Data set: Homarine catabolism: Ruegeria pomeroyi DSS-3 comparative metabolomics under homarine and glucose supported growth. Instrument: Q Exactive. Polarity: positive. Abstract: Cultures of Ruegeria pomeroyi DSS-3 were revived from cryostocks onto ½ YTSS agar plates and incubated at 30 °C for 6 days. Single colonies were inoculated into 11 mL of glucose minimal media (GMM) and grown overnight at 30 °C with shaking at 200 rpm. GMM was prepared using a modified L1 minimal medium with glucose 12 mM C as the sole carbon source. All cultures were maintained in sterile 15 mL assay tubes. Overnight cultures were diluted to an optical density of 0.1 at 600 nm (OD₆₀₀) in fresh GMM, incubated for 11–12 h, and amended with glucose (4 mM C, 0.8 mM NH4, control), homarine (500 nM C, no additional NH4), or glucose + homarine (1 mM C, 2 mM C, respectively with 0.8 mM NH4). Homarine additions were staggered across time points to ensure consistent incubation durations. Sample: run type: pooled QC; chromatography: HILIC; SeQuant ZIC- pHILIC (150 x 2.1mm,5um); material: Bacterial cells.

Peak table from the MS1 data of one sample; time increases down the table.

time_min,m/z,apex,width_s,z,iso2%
11.75,339.3453,5.1e4,70,-,-
11.75,146.0925,4.4e4,10,-,-
11.75,112.0621,4.4e4,11,-,-
11.75,96.0561,3.2e4,10,-,-
11.75,226.1802,3.2e4,109,-,-
11.75,89.0715,3.1e4,143,-,-
11.75,136.9710,2.9e4,30,-,-
11.75,91.0542,2.1e4,4,-,-
11.77,72.0815,1.1e5,23,-,-
11.77,250.0510,7.1e4,36,-,-
11.77,147.0917,6.0e4,92,-,-
11.77,250.9879,4.2e4,22,-,-
11.77,162.0088,3.6e4,76,-,-
11.77,169.0584,3.2e4,7,-,-
11.77,222.1125,2.7e4,26,-,-
11.77,153.0737,2.5e4,9,-,-
11.77,227.0414,2.4e4,5,-,-
11.77,139.0503,2.3e4,20,-,-
11.79,546.1814,1.5e5,11,-,-
11.79,70.0659,7.5e4,30,-,-
11.79,176.1394,4.1e4,141,-,-
11.79,540.1640,4.1e4,9,-,-
11.79,122.0270,2.6e4,48,-,-
11.79,111.0669,2.3e4,4,-,-
11.79,188.1282,1.9e4,46,-,-
11.79,366.1088,1.8e4,38,-,-
11.80,82.0532,3.6e4,13,-,-
11.80,60.0674,3.5e4,8,-,-
11.80,568.1624,3.3e4,7,-,-
11.80,131.0816,2.5e4,13,-,-
11.80,545.1771,2.4e4,8,-,-
11.80,249.0159,2.2e4,7,-,-
11.80,169.0860,1.7e4,8,-,-
11.82,378.1499,4.9e4,15,-,-
11.82,91.0548,3.2e4,93,-,-
11.82,145.0972,2.8e4,27,-,-
11.82,274.2740,2.6e4,32,-,-
11.82,243.2067,1.8e4,20,-,-
11.83,588.2336,1.3e5,13,-,-
11.83,744.1296,4.6e4,10,-,-
